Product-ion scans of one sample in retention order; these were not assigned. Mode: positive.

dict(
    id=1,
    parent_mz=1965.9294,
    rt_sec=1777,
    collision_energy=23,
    peakList=[(197.4238, 49), (202.0886, 100), (260.5398, 53), (268.3223, 52), (297.2285, 57), (669.1708, 51), (1210.9847, 55), (1743.8838, 66)]
)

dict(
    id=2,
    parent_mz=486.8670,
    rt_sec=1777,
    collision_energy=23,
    peakList=[(63.0138, 91), (70.0776, 99), (80.9236, 82), (81.9894, 75), (169.0804, 95), (331.1334, 94), (338.2794, 87), (409.0142, 100)]
)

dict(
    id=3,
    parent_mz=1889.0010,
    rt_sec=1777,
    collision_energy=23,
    peakList=[(224.3540, 98), (439.3359, 100), (549.3840, 86), (675.8782, 99), (710.4760, 100), (1053.3116, 90)]
)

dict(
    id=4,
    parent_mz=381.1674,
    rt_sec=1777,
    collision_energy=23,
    peakList=[(52.7510, 6), (53.0978, 6), (57.5092, 6), (58.6412, 6), (110.0990, 6), (147.4040, 6), (175.2422, 7), (266.2801, 6), (273.5965, 6), (381.1667, 100)]
)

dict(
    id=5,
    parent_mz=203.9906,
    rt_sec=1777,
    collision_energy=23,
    peakList=[(76.9846, 19), (88.9782, 19), (105.9138, 18), (203.9905, 100)]
)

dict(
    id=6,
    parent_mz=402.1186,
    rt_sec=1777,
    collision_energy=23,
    peakList=[(69.0965, 68), (92.9935, 73), (95.0922, 69), (204.0268, 100), (205.2099, 64)]
)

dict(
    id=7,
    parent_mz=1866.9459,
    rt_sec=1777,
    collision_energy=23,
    peakList=[(153.6673, 84), (177.7133, 98), (273.3099, 88), (289.0537, 88), (334.9885, 100), (404.9936, 89), (443.7970, 98), (847.8099, 85), (1251.1881, 93), (1287.7992, 97)]
)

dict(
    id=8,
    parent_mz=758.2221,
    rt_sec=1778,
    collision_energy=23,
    peakList=[(221.0845, 14), (239.0954, 16), (281.0511, 29), (299.0615, 100), (341.0180, 13), (355.0696, 50), (359.0285, 47), (415.0365, 35), (429.0891, 64), (503.1073, 57)]
)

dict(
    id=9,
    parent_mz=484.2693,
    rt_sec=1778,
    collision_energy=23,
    peakList=[(56.0784, 78), (59.0843, 91), (86.9519, 80), (123.0414, 83), (233.7696, 88), (439.0126, 90), (471.5369, 100)]
)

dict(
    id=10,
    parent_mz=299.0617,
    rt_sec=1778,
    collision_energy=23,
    peakList=[(164.9935, 85), (190.9103, 100), (294.0994, 86)]
)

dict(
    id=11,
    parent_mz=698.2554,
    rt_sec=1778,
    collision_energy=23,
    peakList=[(221.0851, 74), (223.0654, 50), (239.0950, 92), (260.7298, 50), (295.1029, 100), (301.2495, 47), (311.7324, 50), (369.1220, 90), (440.2403, 47), (562.0989, 64)]
)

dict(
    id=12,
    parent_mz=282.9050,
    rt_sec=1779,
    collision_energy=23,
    peakList=[(56.0393, 89), (60.0845, 94), (63.9040, 92), (103.0916, 100), (118.0428, 95), (134.8558, 100), (153.0403, 98), (238.2863, 100), (239.7861, 97), (247.0966, 99)]
)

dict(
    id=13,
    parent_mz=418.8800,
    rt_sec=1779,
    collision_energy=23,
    peakList=[(79.9573, 86), (81.0891, 100), (109.1480, 87), (184.0693, 87), (189.9027, 85), (193.1671, 98)]
)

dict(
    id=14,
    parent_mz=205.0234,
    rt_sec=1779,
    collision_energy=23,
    peakList=[(87.0513, 10), (88.9783, 25), (127.9831, 10), (176.0950, 10), (197.8137, 11), (200.0214, 11), (205.0234, 100)]
)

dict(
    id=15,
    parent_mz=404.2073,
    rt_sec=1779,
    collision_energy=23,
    peakList=[(168.9074, 100), (170.1193, 83), (189.0344, 91), (244.2761, 79)]
)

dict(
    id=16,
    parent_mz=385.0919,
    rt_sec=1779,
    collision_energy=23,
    peakList=[(69.0164, 10), (117.8492, 11), (153.8069, 10), (156.9695, 10), (385.0919, 100)]
)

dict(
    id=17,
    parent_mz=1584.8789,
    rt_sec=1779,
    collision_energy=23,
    peakList=[(176.9582, 87), (179.8493, 69), (188.7754, 76), (293.8141, 82), (434.8115, 78), (553.2175, 100), (728.6469, 98), (793.7082, 79)]
)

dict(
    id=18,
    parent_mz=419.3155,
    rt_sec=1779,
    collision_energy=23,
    peakList=[(53.7076, 83), (65.9054, 89), (68.3451, 95), (68.5906, 81), (74.7602, 86), (76.0795, 92), (82.5502, 100), (92.9256, 94), (97.2572, 80)]
)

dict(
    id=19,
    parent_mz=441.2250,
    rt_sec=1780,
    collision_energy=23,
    peakList=[(77.0782, 4), (90.1047, 4), (157.0316, 4), (441.2246, 100)]
)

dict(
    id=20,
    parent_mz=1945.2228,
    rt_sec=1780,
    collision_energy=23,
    peakList=[(203.0714, 100), (261.9615, 83), (298.2708, 99), (715.5676, 82), (790.2960, 81), (1444.2976, 85)]
)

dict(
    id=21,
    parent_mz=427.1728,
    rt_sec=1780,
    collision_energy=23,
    peakList=[(88.9776, 14), (103.0908, 14), (177.9683, 17), (219.1198, 15), (427.1721, 100)]
)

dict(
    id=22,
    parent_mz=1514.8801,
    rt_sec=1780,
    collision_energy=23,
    peakList=[(203.3138, 97), (233.6905, 100), (286.4019, 90), (446.5726, 97)]
)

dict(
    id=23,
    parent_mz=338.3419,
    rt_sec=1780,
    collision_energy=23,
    peakList=[(59.2212, 32), (70.5239, 27), (144.2703, 32), (170.5086, 34), (170.5852, 30), (175.8849, 32), (314.0649, 32), (338.3423, 100)]
)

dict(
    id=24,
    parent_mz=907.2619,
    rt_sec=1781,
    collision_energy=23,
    peakList=[(102.0933, 90), (130.8509, 85), (171.9886, 91), (230.1962, 100), (236.1720, 95), (266.7448, 96), (686.5428, 97), (690.8560, 88)]
)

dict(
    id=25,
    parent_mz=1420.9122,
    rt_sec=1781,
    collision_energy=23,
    peakList=[(183.7874, 70), (302.0948, 69), (312.9519, 76), (416.2463, 81), (642.9811, 82), (822.6204, 94), (887.2774, 100), (972.0256, 79)]
)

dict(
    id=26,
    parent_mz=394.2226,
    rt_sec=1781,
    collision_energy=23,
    peakList=[(62.0879, 100), (117.1445, 91), (207.9317, 80), (242.8014, 79), (301.0849, 85), (368.2538, 92)]
)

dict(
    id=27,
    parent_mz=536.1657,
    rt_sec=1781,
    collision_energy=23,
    peakList=[(172.0798, 28), (213.0334, 24), (281.0505, 28), (299.0618, 100), (344.8948, 29), (415.0353, 32), (426.9353, 31), (497.4645, 24)]
)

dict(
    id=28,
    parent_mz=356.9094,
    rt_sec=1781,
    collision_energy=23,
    peakList=[(152.0067, 42), (287.0065, 100)]
)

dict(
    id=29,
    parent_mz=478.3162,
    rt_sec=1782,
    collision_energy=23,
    peakList=[(95.0938, 90), (130.1753, 100), (174.1234, 96), (259.9173, 83), (326.3114, 98), (382.1443, 85), (394.8188, 97)]
)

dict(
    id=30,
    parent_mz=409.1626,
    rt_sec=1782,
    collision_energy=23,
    peakList=[(61.0315, 37), (89.9837, 40), (228.9362, 44), (366.4366, 35), (375.0179, 40), (409.1626, 100)]
)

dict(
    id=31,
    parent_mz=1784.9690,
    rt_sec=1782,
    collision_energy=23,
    peakList=[(168.5949, 80), (246.3049, 81), (363.9762, 83), (425.0612, 93), (878.3657, 100), (991.2800, 83), (1133.3770, 89), (1249.0950, 93), (1417.3400, 94)]
)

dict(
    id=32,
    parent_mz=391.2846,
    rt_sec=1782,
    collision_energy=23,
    peakList=[(71.0391, 97), (91.8600, 97), (101.9745, 100), (216.8299, 100), (345.8293, 99)]
)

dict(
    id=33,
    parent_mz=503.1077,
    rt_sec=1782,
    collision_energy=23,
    peakList=[(124.9683, 22), (167.0558, 47), (267.7983, 24), (281.0508, 39), (299.0618, 100), (320.2543, 24), (341.0179, 26), (344.9769, 26), (359.0294, 25), (415.0357, 60)]
)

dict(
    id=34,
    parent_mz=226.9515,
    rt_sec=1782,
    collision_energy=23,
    peakList=[(58.3654, 88), (66.4936, 91), (75.5132, 91), (90.9765, 100), (116.1683, 95), (125.2905, 81), (162.5663, 95), (205.7424, 86), (209.4067, 92), (219.4628, 86)]
)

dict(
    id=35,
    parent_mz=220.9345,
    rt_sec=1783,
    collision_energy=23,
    peakList=[(87.9825, 18), (90.9768, 100), (104.1305, 19), (130.0506, 17), (178.9725, 20), (202.0656, 36)]
)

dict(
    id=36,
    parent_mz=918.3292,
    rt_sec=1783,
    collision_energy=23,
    peakList=[(151.0191, 52), (202.0886, 100), (481.4988, 60), (523.2109, 58), (734.6534, 55)]
)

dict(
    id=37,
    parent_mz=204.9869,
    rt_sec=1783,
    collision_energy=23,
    peakList=[(47.9453, 9), (78.8911, 9), (85.0420, 11), (88.9783, 20), (113.0768, 10), (124.0670, 9), (140.8848, 9), (200.0458, 9), (204.9871, 100)]
)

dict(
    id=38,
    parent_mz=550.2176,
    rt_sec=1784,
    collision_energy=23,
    peakList=[(71.0543, 94), (72.8984, 83), (76.9737, 87), (154.1585, 90), (179.7867, 99), (460.5117, 100), (494.0590, 85)]
)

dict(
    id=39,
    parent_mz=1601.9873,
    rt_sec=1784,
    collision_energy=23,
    peakList=[(189.9638, 95), (226.5107, 85), (298.0532, 77), (409.0547, 87), (454.7426, 100), (926.8679, 86), (1246.6368, 85), (1268.9365, 91)]
)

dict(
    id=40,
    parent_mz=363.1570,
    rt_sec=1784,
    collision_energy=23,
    peakList=[(61.9138, 23), (88.9783, 26), (100.0373, 22), (103.8814, 23), (128.9620, 23), (142.8265, 22), (164.1602, 23), (233.0550, 23), (256.2802, 22), (363.1566, 100)]
)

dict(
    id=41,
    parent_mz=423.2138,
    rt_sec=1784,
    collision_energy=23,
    peakList=[(104.1178, 8), (219.7953, 7), (412.3821, 7), (423.2141, 100)]
)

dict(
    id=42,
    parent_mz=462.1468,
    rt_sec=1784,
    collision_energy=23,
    peakList=[(80.1272, 88), (87.3947, 85), (92.0859, 94), (93.6255, 89), (111.8382, 92), (119.2645, 88), (126.6563, 91), (250.6691, 88), (273.5540, 100), (393.3963, 84)]
)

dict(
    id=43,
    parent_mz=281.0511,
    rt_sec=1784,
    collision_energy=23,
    peakList=[(117.0671, 49), (155.0756, 45), (178.2211, 42), (250.0356, 48), (259.7766, 46), (281.0508, 100)]
)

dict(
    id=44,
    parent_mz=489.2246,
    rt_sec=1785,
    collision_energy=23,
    peakList=[(267.7841, 8), (328.8301, 8), (414.2945, 8), (489.2253, 100)]
)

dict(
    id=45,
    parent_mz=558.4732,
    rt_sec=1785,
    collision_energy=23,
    peakList=[(67.0998, 99), (104.8584, 86), (157.8187, 95), (229.8693, 90), (273.8823, 100), (318.9055, 88), (426.1133, 99), (491.3404, 98)]
)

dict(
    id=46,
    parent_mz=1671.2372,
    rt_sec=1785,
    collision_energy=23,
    peakList=[(241.9175, 89), (249.4166, 86), (266.8118, 100), (285.1294, 88), (426.3222, 97), (799.8520, 85), (1577.1432, 100)]
)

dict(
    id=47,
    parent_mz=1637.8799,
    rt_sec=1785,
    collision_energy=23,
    peakList=[(241.8823, 87), (244.2164, 89), (377.9705, 83), (496.8230, 91), (782.9669, 100)]
)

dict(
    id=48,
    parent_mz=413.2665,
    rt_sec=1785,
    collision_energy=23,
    peakList=[(53.9361, 18), (81.9586, 17), (204.1854, 16), (294.2714, 16), (413.2661, 100)]
)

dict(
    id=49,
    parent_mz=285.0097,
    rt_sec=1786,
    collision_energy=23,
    peakList=[(69.0972, 100), (104.9353, 93), (267.2621, 81)]
)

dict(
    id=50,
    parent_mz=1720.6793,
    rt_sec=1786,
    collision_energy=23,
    peakList=[(166.5531, 100), (203.1605, 90), (386.1437, 78), (417.1641, 84), (601.5544, 77), (694.2357, 71), (781.5688, 84), (813.9888, 85), (1239.4948, 92)]
)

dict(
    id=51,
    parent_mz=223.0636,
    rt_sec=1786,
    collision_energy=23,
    peakList=[(64.0425, 15), (75.0483, 17), (131.9987, 17), (143.9887, 18), (150.9279, 14), (223.0634, 100)]
)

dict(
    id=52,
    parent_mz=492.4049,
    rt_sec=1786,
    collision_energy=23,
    peakList=[(66.8956, 74), (105.1025, 62), (115.8437, 70), (133.0564, 68), (202.0657, 100)]
)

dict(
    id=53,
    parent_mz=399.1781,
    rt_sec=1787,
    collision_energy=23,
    peakList=[(63.0004, 2), (64.9987, 2), (65.0248, 3), (84.0687, 3), (181.0320, 2), (217.2003, 2), (265.0458, 3), (399.1776, 100)]
)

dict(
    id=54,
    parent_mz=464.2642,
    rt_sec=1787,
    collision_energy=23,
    peakList=[(52.0070, 85), (52.0232, 85), (229.0406, 85), (398.6973, 100), (426.1405, 92)]
)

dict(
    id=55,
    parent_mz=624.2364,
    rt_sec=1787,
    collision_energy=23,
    peakList=[(69.6693, 89), (73.0580, 90), (74.3666, 85), (81.8632, 100), (138.5320, 90), (140.5327, 91), (141.1115, 96), (259.4698, 99), (542.0445, 90)]
)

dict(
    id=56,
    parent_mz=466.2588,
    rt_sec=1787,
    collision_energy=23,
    peakList=[(53.0473, 87), (76.8855, 94), (77.8953, 73), (116.0842, 80), (145.9043, 75), (175.2280, 75), (222.7606, 81), (240.1443, 100), (261.8549, 88), (366.8085, 76)]
)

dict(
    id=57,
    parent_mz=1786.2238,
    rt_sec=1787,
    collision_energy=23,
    peakList=[(152.1406, 76), (185.3203, 90), (204.3647, 94), (232.2390, 80), (255.3368, 80), (391.8355, 91), (568.8195, 80), (1159.9460, 100), (1198.4810, 85)]
)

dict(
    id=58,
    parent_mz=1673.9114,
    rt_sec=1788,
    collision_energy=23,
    peakList=[(186.7554, 75), (218.9528, 84), (245.8257, 71), (643.7100, 83), (662.7155, 80), (1023.0364, 78), (1074.0845, 100), (1240.4766, 76), (1340.4548, 78), (1637.7603, 79)]
)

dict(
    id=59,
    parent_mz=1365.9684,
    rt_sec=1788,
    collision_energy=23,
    peakList=[(221.0800, 95), (221.1270, 100), (525.4071, 97), (724.5472, 96)]
)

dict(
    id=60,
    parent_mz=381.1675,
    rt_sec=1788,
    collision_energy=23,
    peakList=[(103.9244, 6), (153.8575, 6), (207.2299, 7), (214.9471, 6), (220.1752, 6), (279.1327, 7), (359.4184, 7), (381.1676, 100)]
)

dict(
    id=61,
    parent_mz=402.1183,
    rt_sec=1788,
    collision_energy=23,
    peakList=[(65.8996, 89), (132.8801, 81), (165.8003, 100), (285.7797, 84), (303.2689, 80)]
)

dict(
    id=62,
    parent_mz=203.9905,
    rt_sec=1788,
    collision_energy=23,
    peakList=[(48.9284, 12), (88.9783, 20), (131.9180, 11), (203.9905, 100)]
)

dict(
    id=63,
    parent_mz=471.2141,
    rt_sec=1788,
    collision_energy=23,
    peakList=[(53.9920, 20), (56.9393, 18), (70.8959, 24), (95.0068, 16), (364.2527, 18), (471.2135, 100)]
)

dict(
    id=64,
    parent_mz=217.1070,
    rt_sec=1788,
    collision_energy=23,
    peakList=[(89.9397, 19), (155.0701, 25), (217.1067, 100)]
)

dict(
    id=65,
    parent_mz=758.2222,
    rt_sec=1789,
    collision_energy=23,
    peakList=[(149.0451, 12), (221.0849, 17), (239.0954, 19), (281.0506, 32), (299.0616, 100), (355.0705, 38), (359.0281, 33), (415.0367, 38), (429.0887, 63), (503.1071, 54)]
)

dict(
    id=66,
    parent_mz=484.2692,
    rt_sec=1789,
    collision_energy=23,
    peakList=[(52.9229, 40), (65.0467, 42), (176.0237, 49), (249.0295, 48), (255.1136, 47), (344.0442, 47), (484.2747, 100)]
)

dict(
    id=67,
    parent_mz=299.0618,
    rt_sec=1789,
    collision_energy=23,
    peakList=[(58.9599, 62), (60.0573, 67), (214.1865, 67), (299.0621, 100)]
)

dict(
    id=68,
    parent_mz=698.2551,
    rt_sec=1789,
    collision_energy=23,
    peakList=[(75.8822, 60), (81.0051, 62), (90.0923, 62), (172.0243, 53), (178.0385, 59), (179.2253, 56), (239.0953, 100), (369.1229, 74), (641.4155, 67)]
)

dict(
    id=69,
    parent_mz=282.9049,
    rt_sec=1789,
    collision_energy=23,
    peakList=[(79.9437, 100), (119.9275, 91), (157.0763, 79), (216.1496, 96)]
)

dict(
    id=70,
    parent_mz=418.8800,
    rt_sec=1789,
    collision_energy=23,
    peakList=[(268.9785, 89), (308.0541, 88), (329.0706, 89), (331.2936, 90), (357.0683, 100)]
)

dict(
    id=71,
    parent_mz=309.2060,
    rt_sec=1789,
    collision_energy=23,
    peakList=[(54.9843, 83), (66.0900, 75), (140.1437, 84), (182.0883, 100), (234.7915, 89), (261.1894, 98)]
)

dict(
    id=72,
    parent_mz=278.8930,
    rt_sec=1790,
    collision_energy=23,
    peakList=[(62.8847, 100), (71.9793, 85), (164.9238, 91)]
)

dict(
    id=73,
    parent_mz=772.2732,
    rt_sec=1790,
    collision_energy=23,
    peakList=[(128.9666, 74), (266.2847, 100), (566.8509, 81), (727.5889, 78), (756.1984, 81)]
)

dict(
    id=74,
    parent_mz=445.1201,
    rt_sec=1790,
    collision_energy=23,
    peakList=[(139.3877, 21), (191.2541, 16), (203.0850, 100), (235.9193, 15), (359.0286, 46)]
)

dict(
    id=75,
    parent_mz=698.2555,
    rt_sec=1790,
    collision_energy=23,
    peakList=[(85.1195, 79), (88.9782, 100), (105.9445, 78), (127.1616, 72), (131.1344, 65), (132.0527, 71), (164.1935, 75), (199.0046, 68), (383.4706, 74)]
)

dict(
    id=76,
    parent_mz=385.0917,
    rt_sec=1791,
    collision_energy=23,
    peakList=[(62.0613, 13), (100.9575, 14), (268.2590, 14), (385.0920, 100)]
)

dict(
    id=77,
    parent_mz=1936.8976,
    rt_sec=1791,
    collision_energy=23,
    peakList=[(182.4473, 95), (850.6942, 91), (945.5071, 93), (1434.1356, 100)]
)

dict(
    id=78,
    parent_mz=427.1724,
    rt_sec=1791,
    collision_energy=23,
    peakList=[(52.2232, 22), (53.2037, 25), (54.2546, 26), (60.2714, 24), (86.9013, 21), (130.5014, 24), (168.7545, 23), (190.3613, 24), (335.9350, 21), (427.1720, 100)]
)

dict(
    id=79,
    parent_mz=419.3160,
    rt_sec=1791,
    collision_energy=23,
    peakList=[(88.9781, 93), (110.0310, 100), (119.9474, 89), (138.1493, 95)]
)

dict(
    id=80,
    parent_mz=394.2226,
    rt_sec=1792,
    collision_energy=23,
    peakList=[(64.9484, 90), (65.0238, 79), (88.9780, 100), (102.0010, 90)]
)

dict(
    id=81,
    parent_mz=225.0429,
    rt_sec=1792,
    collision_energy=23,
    peakList=[(55.2415, 28), (63.3949, 28), (65.7621, 30), (74.5049, 31), (120.5459, 30), (143.2214, 35), (144.7836, 27), (153.2301, 29), (187.7111, 29), (225.0427, 100)]
)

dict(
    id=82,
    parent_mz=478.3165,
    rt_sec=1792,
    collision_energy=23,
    peakList=[(85.8793, 86), (106.9450, 84), (117.9728, 82), (171.9939, 94), (207.0355, 100), (281.0910, 81), (302.0413, 92)]
)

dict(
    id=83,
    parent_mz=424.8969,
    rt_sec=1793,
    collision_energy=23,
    peakList=[(178.0440, 100)]
)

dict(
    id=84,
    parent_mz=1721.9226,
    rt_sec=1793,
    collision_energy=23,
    peakList=[(229.3170, 100), (254.0422, 85), (257.7009, 93), (328.6562, 79), (357.5866, 81), (364.7174, 78), (881.2753, 98), (1225.3384, 92), (1266.7434, 86), (1374.2739, 99)]
)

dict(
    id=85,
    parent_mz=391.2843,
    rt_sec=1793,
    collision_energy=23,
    peakList=[(59.8700, 80), (68.8533, 94), (93.2503, 83), (102.1237, 75), (115.7121, 90), (121.2049, 79), (123.2624, 81), (125.9745, 83), (327.0744, 100), (331.4163, 92)]
)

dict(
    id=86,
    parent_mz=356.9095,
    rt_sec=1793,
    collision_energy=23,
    peakList=[(91.0575, 78), (131.9254, 68), (200.0129, 66), (224.9843, 66), (287.0064, 100), (346.6756, 66)]
)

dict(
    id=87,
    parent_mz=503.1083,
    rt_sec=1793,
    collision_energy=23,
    peakList=[(57.9985, 26), (149.0455, 36), (175.9839, 28), (277.1318, 33), (281.0514, 40), (299.0617, 100), (332.7594, 35), (415.0354, 69)]
)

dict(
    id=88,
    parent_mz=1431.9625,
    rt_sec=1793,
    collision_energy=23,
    peakList=[(154.8788, 81), (286.1666, 79), (342.8135, 99), (367.6993, 76), (493.0861, 100), (515.3792, 84), (630.4473, 90), (1164.2339, 96)]
)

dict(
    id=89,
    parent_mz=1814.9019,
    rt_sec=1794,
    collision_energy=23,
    peakList=[(177.3361, 100), (221.0997, 82), (419.7142, 82), (646.5151, 78), (700.0438, 100), (801.8546, 78), (803.9162, 89), (1238.9005, 92)]
)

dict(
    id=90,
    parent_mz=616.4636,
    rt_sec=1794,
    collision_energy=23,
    peakList=[(166.8165, 87), (236.2632, 89), (297.8383, 100), (405.3203, 83), (437.1946, 82), (444.3710, 89)]
)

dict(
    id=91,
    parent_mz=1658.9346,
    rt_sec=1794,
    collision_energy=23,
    peakList=[(165.8259, 99), (197.7183, 95), (323.9638, 95), (370.7195, 91), (847.4521, 100), (1342.7107, 98), (1427.8673, 100)]
)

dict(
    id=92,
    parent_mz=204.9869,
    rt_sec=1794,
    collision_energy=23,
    peakList=[(62.9319, 12), (63.0929, 10), (86.9961, 12), (103.0694, 11), (182.9026, 12), (204.9870, 100)]
)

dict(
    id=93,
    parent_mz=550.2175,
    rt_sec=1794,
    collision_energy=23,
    peakList=[(121.0390, 93), (156.9160, 88), (158.9065, 100), (171.1369, 96), (202.1777, 92), (351.9446, 87), (410.1882, 99)]
)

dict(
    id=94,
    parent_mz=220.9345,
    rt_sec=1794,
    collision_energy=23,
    peakList=[(90.9766, 100), (142.1228, 15), (149.4680, 17)]
)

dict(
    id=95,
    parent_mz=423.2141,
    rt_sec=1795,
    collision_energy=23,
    peakList=[(78.1075, 10), (103.8770, 8), (163.0506, 9), (290.7051, 10), (423.2144, 100)]
)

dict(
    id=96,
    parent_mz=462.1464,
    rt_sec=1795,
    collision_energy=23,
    peakList=[(58.9197, 20), (65.9725, 20), (203.0855, 100), (363.8187, 26)]
)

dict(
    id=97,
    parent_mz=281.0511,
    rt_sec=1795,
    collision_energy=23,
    peakList=[(59.0678, 52), (66.0428, 53), (182.7759, 51), (281.0516, 100)]
)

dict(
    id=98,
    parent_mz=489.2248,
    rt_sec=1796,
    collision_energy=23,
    peakList=[(172.8208, 7), (264.9637, 7), (418.9936, 7), (486.0551, 7), (489.2249, 100)]
)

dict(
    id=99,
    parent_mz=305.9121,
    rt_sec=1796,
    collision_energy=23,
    peakList=[(58.3018, 86), (62.0603, 92), (69.0911, 95), (125.7931, 85), (130.3234, 95), (156.7444, 84), (161.3970, 95), (183.5766, 91), (282.0811, 84), (290.3824, 100)]
)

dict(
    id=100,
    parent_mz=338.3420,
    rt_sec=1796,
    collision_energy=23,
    peakList=[(83.9414, 32), (84.9492, 28), (177.9771, 28), (186.0400, 29), (261.3110, 30), (282.3090, 27), (298.1960, 30), (310.8416, 30), (338.3422, 100)]
)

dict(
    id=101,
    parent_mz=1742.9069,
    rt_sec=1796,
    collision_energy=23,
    peakList=[(188.8502, 100), (199.5414, 84), (255.7890, 84), (279.1290, 88), (295.7223, 99), (471.2377, 86), (511.8108, 85), (571.6146, 82), (1509.9198, 96), (1709.2638, 93)]
)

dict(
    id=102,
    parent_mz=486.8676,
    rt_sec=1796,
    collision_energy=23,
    peakList=[(71.4272, 78), (87.6283, 89), (107.2601, 77), (142.2890, 83), (167.3421, 100), (185.4167, 94), (200.4008, 98), (299.5387, 83), (326.8068, 77), (327.3113, 82)]
)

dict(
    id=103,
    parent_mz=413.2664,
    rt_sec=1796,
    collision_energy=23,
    peakList=[(59.9557, 16), (177.9603, 18), (413.2677, 100)]
)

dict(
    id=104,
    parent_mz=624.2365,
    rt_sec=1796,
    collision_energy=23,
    peakList=[(68.0111, 92), (79.5966, 63), (84.1671, 67), (108.0250, 100), (145.5019, 84), (198.6543, 69)]
)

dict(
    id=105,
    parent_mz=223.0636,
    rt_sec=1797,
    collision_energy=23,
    peakList=[(50.9931, 22), (111.0777, 19), (114.9077, 19), (185.9479, 21), (223.0639, 100)]
)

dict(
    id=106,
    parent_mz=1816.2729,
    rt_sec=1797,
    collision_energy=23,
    peakList=[(160.4579, 94), (243.2821, 92), (326.3081, 98), (386.0294, 90), (674.5139, 92), (679.1188, 89), (801.5945, 82), (1032.9015, 100), (1096.9691, 83), (1385.7837, 99)]
)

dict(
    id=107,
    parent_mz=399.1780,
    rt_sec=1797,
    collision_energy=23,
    peakList=[(72.0096, 3), (79.0779, 2), (111.1282, 2), (215.8726, 2), (280.8399, 3), (330.9565, 2), (379.7029, 3), (399.1780, 100)]
)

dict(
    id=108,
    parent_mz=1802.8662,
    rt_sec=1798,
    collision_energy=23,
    peakList=[(173.5972, 79), (199.5896, 85), (202.0658, 93), (202.0904, 100), (238.3203, 80), (252.3156, 68), (373.9772, 76), (587.7146, 72), (798.3894, 73), (1104.1521, 84)]
)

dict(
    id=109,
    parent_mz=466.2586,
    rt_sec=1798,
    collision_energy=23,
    peakList=[(74.9991, 98), (105.0675, 100), (159.9529, 95), (268.7497, 96), (303.3084, 97), (386.1943, 99)]
)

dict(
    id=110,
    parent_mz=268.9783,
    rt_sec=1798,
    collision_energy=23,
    peakList=[(63.0895, 93), (128.1221, 78), (131.9340, 88), (138.1610, 87), (191.9236, 100), (234.1605, 90)]
)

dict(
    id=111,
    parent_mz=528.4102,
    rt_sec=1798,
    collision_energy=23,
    peakList=[(77.1015, 87), (133.0863, 100), (194.9995, 91), (263.0451, 94), (293.9480, 87), (475.2313, 85)]
)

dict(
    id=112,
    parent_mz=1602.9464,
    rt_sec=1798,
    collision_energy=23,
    peakList=[(192.0656, 90), (230.3373, 97), (324.8656, 89), (339.2001, 89), (366.1911, 85), (746.6080, 100), (844.9257, 83), (1204.0765, 89)]
)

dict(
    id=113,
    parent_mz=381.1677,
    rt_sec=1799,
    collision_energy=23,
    peakList=[(57.3126, 8), (71.3459, 7), (140.1088, 6), (166.7106, 8), (180.4149, 6), (221.2509, 8), (381.1672, 100)]
)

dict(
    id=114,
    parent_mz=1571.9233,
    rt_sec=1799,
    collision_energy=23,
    peakList=[(179.2457, 89), (273.6977, 93), (372.5418, 91), (440.9705, 97), (594.5955, 100), (803.0016, 91), (1412.0675, 96)]
)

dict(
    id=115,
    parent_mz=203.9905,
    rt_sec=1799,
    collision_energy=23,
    peakList=[(55.9101, 17), (57.0713, 15), (88.9781, 17), (139.1432, 14), (169.1897, 15), (173.1577, 17), (198.8092, 16), (203.9909, 100)]
)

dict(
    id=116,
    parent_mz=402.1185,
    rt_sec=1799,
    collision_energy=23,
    peakList=[(72.9998, 76), (168.8885, 66), (183.8851, 100), (202.1088, 76), (213.1398, 72), (345.6906, 81)]
)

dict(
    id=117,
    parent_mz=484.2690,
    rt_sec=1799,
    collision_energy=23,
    peakList=[(71.0291, 28), (245.8029, 38), (293.2509, 40), (299.3644, 34), (327.3186, 37), (429.9908, 33), (484.2745, 100)]
)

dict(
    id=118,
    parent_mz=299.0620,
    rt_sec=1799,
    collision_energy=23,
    peakList=[(81.0321, 41), (202.0598, 51), (236.1227, 49), (237.8220, 47), (299.0616, 100)]
)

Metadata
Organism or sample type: Homo sapiens
MS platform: Thermo Orbitrap Exploris 240
Preparation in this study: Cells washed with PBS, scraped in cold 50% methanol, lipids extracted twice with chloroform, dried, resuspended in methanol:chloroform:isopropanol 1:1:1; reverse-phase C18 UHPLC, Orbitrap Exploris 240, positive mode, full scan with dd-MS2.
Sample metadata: treatment: HCMV infection (TB40/E-GFP); material: cultured fibroblast cells; strain: HFF-hTERT fibroblasts; time: 48 hours post infection; chromatography: Reversed phase; Phenomenex Kinetex C18 (100 x 2.1mm,2.6um)
Data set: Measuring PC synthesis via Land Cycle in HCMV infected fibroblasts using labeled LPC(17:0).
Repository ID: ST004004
